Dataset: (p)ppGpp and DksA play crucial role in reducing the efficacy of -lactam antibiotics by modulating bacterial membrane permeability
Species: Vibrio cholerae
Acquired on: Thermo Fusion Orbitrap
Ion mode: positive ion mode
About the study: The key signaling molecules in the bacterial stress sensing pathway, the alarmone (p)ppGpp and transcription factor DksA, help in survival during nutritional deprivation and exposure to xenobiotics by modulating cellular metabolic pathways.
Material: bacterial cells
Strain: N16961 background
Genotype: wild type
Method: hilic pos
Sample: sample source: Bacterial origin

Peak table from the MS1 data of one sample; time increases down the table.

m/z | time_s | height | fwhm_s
292.1028 | 365 | 3.6e4 | 7
187.1077 | 365 | 3.6e4 | 7
923.7127 | 365 | 3.4e4 | 9
157.1223 | 365 | 3.3e4 | 361
213.0983 | 365 | 3.1e4 | 7
558.0633 | 365 | 2.7e4 | 9
169.1336 | 365 | 2.3e4 | 69
391.2844 | 365 | 1.8e4 | 80
252.1806 | 365 | 1.3e4 | 285
376.1715 | 365 | 1.2e4 | 11
213.0271 | 367 | 8.3e4 | 7
157.0609 | 367 | 8.0e4 | 7
422.0362 | 367 | 7.5e4 | 9
339.2391 | 367 | 6.6e4 | 9
455.2250 | 367 | 4.9e4 | 7
262.1035 | 367 | 4.2e4 | 7
315.1088 | 367 | 3.2e4 | 9
285.0983 | 367 | 3.0e4 | 11
146.0812 | 367 | 2.6e4 | 11
137.1325 | 367 | 2.5e4 | 83
370.0314 | 367 | 2.5e4 | 7
85.1013 | 367 | 2.4e4 | 89
194.1022 | 367 | 2.3e4 | 16
350.3265 | 367 | 2.3e4 | 292
469.2771 | 367 | 2.3e4 | 16
180.0768 | 367 | 1.8e4 | 12
162.1125 | 369 | 1.0e5 | 9
213.1234 | 369 | 1.0e5 | 14
210.1700 | 369 | 3.7e4 | 299
658.0559 | 369 | 3.1e4 | 9
304.1503 | 369 | 2.6e4 | 9
194.1468 | 369 | 2.4e4 | 131
109.0761 | 369 | 1.9e4 | 64
610.1846 | 369 | 1.7e4 | 32
98.0602 | 369 | 1.4e4 | 28
158.0965 | 369 | 1.4e4 | 285
370.0524 | 371 | 9.6e4 | 11
695.1335 | 371 | 9.5e4 | 9
362.9990 | 371 | 7.9e4 | 9
349.0675 | 371 | 7.8e4 | 11
266.0884 | 371 | 6.7e4 | 12
246.9171 | 371 | 6.3e4 | 11
129.0659 | 371 | 6.1e4 | 9
556.0243 | 371 | 4.5e4 | 12
621.8419 | 371 | 4.5e4 | 11
672.1062 | 371 | 3.8e4 | 7
382.1718 | 371 | 2.6e4 | 12
284.1605 | 371 | 1.4e4 | 7
195.0029 | 371 | 1.4e4 | 11
277.1031 | 373 | 7.5e4 | 7
484.1167 | 373 | 6.4e4 | 7
558.0401 | 373 | 5.6e4 | 7
400.9549 | 373 | 5.0e4 | 9
288.2030 | 373 | 4.5e4 | 9
408.0083 | 373 | 4.4e4 | 12
76.0395 | 373 | 4.3e4 | 9
342.0698 | 373 | 4.3e4 | 9
733.0893 | 373 | 4.1e4 | 7
331.0450 | 373 | 4.0e4 | 9
232.9588 | 373 | 4.0e4 | 9
285.1194 | 373 | 4.0e4 | 11
497.0569 | 373 | 3.8e4 | 5
246.1099 | 373 | 3.5e4 | 18
164.0567 | 373 | 3.5e4 | 12
710.0622 | 373 | 3.4e4 | 7
595.9958 | 373 | 3.0e4 | 9
137.0589 | 373 | 3.0e4 | 12
535.0129 | 373 | 2.7e4 | 7
248.0911 | 373 | 2.6e4 | 11
230.9432 | 373 | 2.4e4 | 9
210.9769 | 373 | 2.4e4 | 11
418.9310 | 373 | 2.2e4 | 7
616.0457 | 373 | 2.0e4 | 9
347.0251 | 373 | 1.9e4 | 9
306.1295 | 373 | 1.9e4 | 7
425.9803 | 373 | 1.8e4 | 7
132.0656 | 373 | 1.6e4 | 16
139.0503 | 373 | 1.5e4 | 51
361.0656 | 373 | 1.5e4 | 9
248.9153 | 373 | 1.4e4 | 7
250.9309 | 373 | 1.3e4 | 7
199.1917 | 373 | 1.3e4 | 7
116.0529 | 373 | 1.2e4 | 49
208.1332 | 373 | 1.1e4 | 9
219.0976 | 374 | 9.6e4 | 7
150.1125 | 374 | 9.4e4 | 9
166.0533 | 374 | 9.4e4 | 9
189.1346 | 374 | 7.3e4 | 7
640.0455 | 374 | 5.1e4 | 7
306.9382 | 374 | 4.0e4 | 11
345.0708 | 374 | 4.0e4 | 12
349.0546 | 374 | 3.8e4 | 9
464.0815 | 374 | 3.8e4 | 11
231.0995 | 374 | 3.7e4 | 12
268.9823 | 374 | 3.5e4 | 12
336.1402 | 374 | 3.3e4 | 7
97.0285 | 374 | 3.1e4 | 12
308.0642 | 374 | 2.9e4 | 11
213.0159 | 374 | 2.8e4 | 12
204.0092 | 374 | 2.8e4 | 7
363.0812 | 374 | 2.3e4 | 12
131.0816 | 374 | 2.3e4 | 44
522.0726 | 374 | 1.9e4 | 7
231.0265 | 374 | 1.9e4 | 9
242.2842 | 374 | 1.5e4 | 39
420.0569 | 374 | 1.3e4 | 18
284.0530 | 376 | 9.9e4 | 9
302.0635 | 376 | 9.1e4 | 9
340.0195 | 376 | 7.1e4 | 11
271.0691 | 376 | 6.0e4 | 11
227.1139 | 376 | 5.1e4 | 7
203.1138 | 376 | 4.2e4 | 7
521.8164 | 376 | 3.8e4 | 7
360.0690 | 376 | 3.1e4 | 7
248.0319 | 376 | 2.4e4 | 42
70.0653 | 376 | 1.9e4 | 51
346.0201 | 376 | 1.8e4 | 7
118.1227 | 376 | 8.2e3 | 25
128.0819 | 376 | 7.5e3 | 44
116.0108 | 378 | 8.1e4 | 9
646.0559 | 378 | 5.2e4 | 9
244.1292 | 378 | 4.2e4 | 7
101.0711 | 378 | 3.1e4 | 14
408.0902 | 378 | 2.6e4 | 9
508.9625 | 378 | 2.5e4 | 9
109.0285 | 378 | 2.0e4 | 11
148.0735 | 378 | 1.9e4 | 7
247.0479 | 378 | 1.3e4 | 44
384.8656 | 378 | 1.1e4 | 25
433.0508 | 378 | 9.7e3 | 9
123.0918 | 378 | 9.7e3 | 48
110.0601 | 378 | 9.1e3 | 14
120.0808 | 378 | 8.3e3 | 12
388.0309 | 378 | 7.9e3 | 21
180.0866 | 380 | 9.8e4 | 9
106.0500 | 380 | 9.4e4 | 9
320.9749 | 380 | 8.8e4 | 12
129.1023 | 380 | 8.1e4 | 7
559.0226 | 380 | 7.0e4 | 7
596.9786 | 380 | 5.6e4 | 9
171.1128 | 380 | 5.0e4 | 7
258.1101 | 380 | 4.9e4 | 11
346.0411 | 380 | 4.0e4 | 9
521.0669 | 380 | 4.0e4 | 9
456.9076 | 380 | 3.8e4 | 14
624.0951 | 380 | 3.6e4 | 7
399.9710 | 380 | 3.2e4 | 9
662.0509 | 380 | 3.0e4 | 7
227.0792 | 380 | 2.8e4 | 7
145.0496 | 380 | 2.8e4 | 9
622.0444 | 380 | 2.8e4 | 7
273.0370 | 380 | 2.8e4 | 9
227.1390 | 380 | 2.8e4 | 7
581.0046 | 380 | 2.5e4 | 7
130.0863 | 380 | 2.4e4 | 11
84.0809 | 380 | 2.2e4 | 23
172.0968 | 380 | 2.1e4 | 7
230.1136 | 380 | 2.1e4 | 9
147.1129 | 380 | 1.8e4 | 7
543.0487 | 380 | 1.7e4 | 7
565.3325 | 380 | 1.7e4 | 7
225.1962 | 380 | 1.5e4 | 49
439.9772 | 380 | 1.5e4 | 11
660.0005 | 380 | 1.5e4 | 7
634.9345 | 380 | 1.2e4 | 9
264.2533 | 380 | 1.2e4 | 49
169.0972 | 380 | 1.1e4 | 26
157.0972 | 380 | 8.9e3 | 18
353.2225 | 380 | 8.9e3 | 26
142.0863 | 380 | 8.6e3 | 25
175.1077 | 381 | 1.0e5 | 7
223.0826 | 381 | 7.3e4 | 9
556.3216 | 381 | 5.9e4 | 9
517.0123 | 381 | 5.4e4 | 7
472.8816 | 381 | 4.7e4 | 14
268.0850 | 381 | 4.5e4 | 9
152.0567 | 381 | 4.4e4 | 11
386.0472 | 381 | 3.1e4 | 9
365.1054 | 381 | 3.1e4 | 9
501.0385 | 381 | 2.8e4 | 7
87.0554 | 381 | 2.7e4 | 7
331.0539 | 381 | 2.5e4 | 7
145.1336 | 381 | 2.0e4 | 9
537.9540 | 381 | 1.8e4 | 11
297.2173 | 381 | 1.8e4 | 16
260.1969 | 381 | 1.5e4 | 11
532.9030 | 381 | 1.5e4 | 7
442.9654 | 381 | 1.2e4 | 19
487.2187 | 381 | 1.2e4 | 16
497.9480 | 381 | 1.1e4 | 11
521.9592 | 381 | 1.0e4 | 19
521.9801 | 381 | 8.9e3 | 11
134.0812 | 381 | 6.7e3 | 39
159.0765 | 383 | 1.0e5 | 7
168.0768 | 383 | 9.4e4 | 9
198.0526 | 383 | 8.3e4 | 7
434.9257 | 383 | 6.4e4 | 11
127.0390 | 383 | 5.4e4 | 11
351.0589 | 383 | 4.0e4 | 9
274.1761 | 383 | 3.6e4 | 7
200.0319 | 383 | 3.4e4 | 11
651.1153 | 383 | 3.3e4 | 7
207.0053 | 383 | 3.2e4 | 11
418.9518 | 383 | 2.9e4 | 12
570.8587 | 383 | 2.7e4 | 11
465.9927 | 383 | 2.1e4 | 30
554.8846 | 383 | 1.7e4 | 11
425.0360 | 383 | 1.4e4 | 7
395.0712 | 383 | 1.3e4 | 9
122.0714 | 383 | 1.3e4 | 9
706.7915 | 383 | 1.1e4 | 11
608.8147 | 383 | 1.1e4 | 16
218.9842 | 383 | 1.0e4 | 16
690.8172 | 383 | 9.9e3 | 7
110.0714 | 385 | 4.5e4 | 16
214.0589 | 385 | 3.1e4 | 7
375.2239 | 385 | 1.7e4 | 32
668.8356 | 385 | 1.4e4 | 9
329.0042 | 385 | 1.2e4 | 16
370.8498 | 385 | 1.2e4 | 11
508.7803 | 385 | 9.3e3 | 12
619.9361 | 385 | 7.2e3 | 9
276.0480 | 385 | 6.8e3 | 9
604.7602 | 385 | 6.3e3 | 7
111.0554 | 387 | 9.5e4 | 39
500.1754 | 387 | 8.4e4 | 7
408.8057 | 387 | 5.6e4 | 14
506.7827 | 387 | 4.9e4 | 14
291.1299 | 387 | 4.5e4 | 7
272.8729 | 387 | 4.4e4 | 14
266.1057 | 387 | 3.9e4 | 9
392.8317 | 387 | 3.1e4 | 14
108.0557 | 387 | 2.3e4 | 39
230.1864 | 387 | 2.2e4 | 7
642.7160 | 387 | 1.6e4 | 12
530.7626 | 387 | 1.4e4 | 11
626.7420 | 387 | 1.3e4 | 9
160.9202 | 387 | 9.9e3 | 34
474.8348 | 387 | 9.7e3 | 7
592.8407 | 387 | 9.6e3 | 19
274.8711 | 387 | 9.3e3 | 14
120.0557 | 387 | 6.8e3 | 9
176.8941 | 388 | 8.0e4 | 26
544.7386 | 388 | 7.3e4 | 14
391.1825 | 388 | 6.8e4 | 7
528.7647 | 388 | 5.7e4 | 14
490.8086 | 388 | 3.4e4 | 12
256.8989 | 388 | 2.6e4 | 18
296.8529 | 388 | 2.5e4 | 19
680.6715 | 388 | 2.3e4 | 12
664.6978 | 388 | 2.2e4 | 12
429.1383 | 388 | 2.1e4 | 5
441.1110 | 388 | 2.0e4 | 7
546.7364 | 388 | 2.0e4 | 14
432.7856 | 388 | 1.6e4 | 18
512.7907 | 388 | 1.5e4 | 16
702.6538 | 388 | 1.5e4 | 14
410.8038 | 388 | 1.4e4 | 11
778.6483 | 388 | 1.4e4 | 11
292.8182 | 388 | 1.3e4 | 14
361.2447 | 388 | 1.2e4 | 11
762.6744 | 388 | 1.2e4 | 11
141.1639 | 388 | 1.1e4 | 53
194.0326 | 388 | 1.1e4 | 30
139.1230 | 388 | 9.0e3 | 16
648.7236 | 388 | 8.4e3 | 9
376.8578 | 388 | 8.0e3 | 9
568.7187 | 388 | 7.5e3 | 11
800.6306 | 388 | 7.4e3 | 7
430.7877 | 390 | 7.1e4 | 18
312.8269 | 390 | 5.8e4 | 19
427.0954 | 390 | 5.1e4 | 7
278.8809 | 390 | 3.6e4 | 18
448.7595 | 390 | 2.6e4 | 16
550.7467 | 390 | 1.3e4 | 14
75.0554 | 390 | 1.1e4 | 39
584.6926 | 390 | 1.0e4 | 11
718.6274 | 390 | 1.0e4 | 12
470.7416 | 390 | 1.0e4 | 11
686.6799 | 390 | 8.7e3 | 7
187.1264 | 390 | 8.5e3 | 37
604.6766 | 390 | 7.1e3 | 11
136.0757 | 390 | 7.1e3 | 42
666.6959 | 390 | 6.1e3 | 9
446.7616 | 392 | 7.4e4 | 18
320.1453 | 392 | 6.0e4 | 7
217.1678 | 392 | 3.8e4 | 9
566.7205 | 392 | 3.4e4 | 14
582.6946 | 392 | 2.8e4 | 14
468.7436 | 392 | 2.7e4 | 16
254.1266 | 392 | 2.7e4 | 9
414.8137 | 392 | 2.6e4 | 18
142.9481 | 392 | 2.3e4 | 28
264.0901 | 392 | 2.3e4 | 7
520.6943 | 392 | 1.1e4 | 18
370.7667 | 392 | 9.5e3 | 28
286.2377 | 392 | 6.9e3 | 16
155.1179 | 392 | 6.7e3 | 12
424.7149 | 394 | 1.7e4 | 14
254.1612 | 394 | 1.2e4 | 7
134.1176 | 394 | 1.2e4 | 7
504.7203 | 394 | 1.2e4 | 11
116.0819 | 394 | 1.1e4 | 21
400.9414 | 394 | 8.6e3 | 28
368.8916 | 394 | 7.4e3 | 12
332.8107 | 396 | 3.2e4 | 30
416.9152 | 396 | 2.5e4 | 25
484.7175 | 396 | 2.1e4 | 21
386.7589 | 396 | 1.9e4 | 25
164.1282 | 396 | 1.9e4 | 7
370.7849 | 396 | 1.6e4 | 28
308.7844 | 396 | 1.5e4 | 28
316.8368 | 396 | 1.5e4 | 28
542.6763 | 396 | 1.2e4 | 23
452.7696 | 396 | 1.2e4 | 23
334.8088 | 396 | 1.0e4 | 32
558.6500 | 396 | 9.8e3 | 14
544.6736 | 396 | 8.8e3 | 16
411.7803 | 396 | 8.1e3 | 18
199.2057 | 396 | 6.8e3 | 34
368.7874 | 397 | 3.7e4 | 26
384.7613 | 397 | 3.6e4 | 26
406.7433 | 397 | 3.1e4 | 26
422.7173 | 397 | 2.9e4 | 23
288.7819 | 397 | 2.5e4 | 32
198.8760 | 397 | 2.1e4 | 32
268.9461 | 397 | 1.8e4 | 30
389.2395 | 397 | 1.5e4 | 9
480.6758 | 397 | 1.4e4 | 26
482.6734 | 397 | 1.2e4 | 26
454.8710 | 397 | 1.1e4 | 25
352.8135 | 397 | 1.0e4 | 23
392.7667 | 397 | 9.1e3 | 18
522.6916 | 397 | 8.7e3 | 16
191.1278 | 397 | 7.2e3 | 19
145.0972 | 397 | 7.0e3 | 32
98.9755 | 397 | 6.5e3 | 28
130.0976 | 399 | 3.1e4 | 73
199.1917 | 399 | 1.2e4 | 35
275.8475 | 399 | 1.1e4 | 28
282.2217 | 399 | 1.0e4 | 41
89.0598 | 399 | 9.9e3 | 32
99.0806 | 399 | 9.5e3 | 37
283.2245 | 399 | 9.4e3 | 35
107.0856 | 399 | 9.1e3 | 25
143.0816 | 399 | 8.6e3 | 26
464.7019 | 399 | 8.4e3 | 19
212.8423 | 399 | 7.8e3 | 18
144.1384 | 399 | 7.8e3 | 30
207.1591 | 399 | 7.0e3 | 23
168.1496 | 401 | 4.1e4 | 12
663.0911 | 401 | 4.0e4 | 7
202.1550 | 401 | 2.6e4 | 7
306.7872 | 401 | 2.3e4 | 28
305.2687 | 401 | 1.9e4 | 278
260.0530 | 401 | 1.9e4 | 16
151.0965 | 401 | 1.7e4 | 94
116.0166 | 401 | 1.3e4 | 67
309.2273 | 401 | 1.3e4 | 28
98.0714 | 401 | 1.3e4 | 67
290.2691 | 401 | 1.1e4 | 32
242.0424 | 401 | 1.1e4 | 12
161.1285 | 401 | 1.0e4 | 10
354.2851 | 401 | 1.0e4 | 46
386.7407 | 401 | 9.3e3 | 19
204.2201 | 401 | 8.3e3 | 16
127.0867 | 401 | 7.9e3 | 19
81.0449 | 401 | 7.8e3 | 21
269.2112 | 401 | 7.3e3 | 26
144.1020 | 401 | 7.2e3 | 32
438.8972 | 401 | 7.1e3 | 25
99.0554 | 401 | 6.3e3 | 35
487.1659 | 403 | 9.2e4 | 7
527.1583 | 403 | 9.2e4 | 7
325.1130 | 403 | 8.3e4 | 7
169.0738 | 403 | 7.7e4 | 9
679.0652 | 403 | 7.4e4 | 7
279.2723 | 403 | 5.0e4 | 110
617.0648 | 403 | 4.9e4 | 7
131.1360 | 403 | 4.7e4 | 7
505.1762 | 403 | 4.7e4 | 7
153.0999 | 403 | 4.5e4 | 7
289.2737 | 403 | 2.6e4 | 74
129.1388 | 403 | 2.4e4 | 26
601.0912 | 403 | 2.4e4 | 7
115.0884 | 403 | 2.2e4 | 9
420.3190 | 403 | 2.2e4 | 87
619.0620 | 403 | 2.1e4 | 7
322.7611 | 403 | 2.0e4 | 28
203.0811 | 403 | 1.9e4 | 10
445.1202 | 403 | 1.8e4 | 62
287.2217 | 403 | 1.6e4 | 81
112.1122 | 403 | 1.3e4 | 19
280.1625 | 403 | 1.2e4 | 49
131.1017 | 403 | 1.2e4 | 7
336.6907 | 403 | 1.2e4 | 23
139.1482 | 403 | 1.0e4 | 49
348.7380 | 403 | 1.0e4 | 19
284.2948 | 403 | 9.9e3 | 35
520.6294 | 403 | 9.5e3 | 23
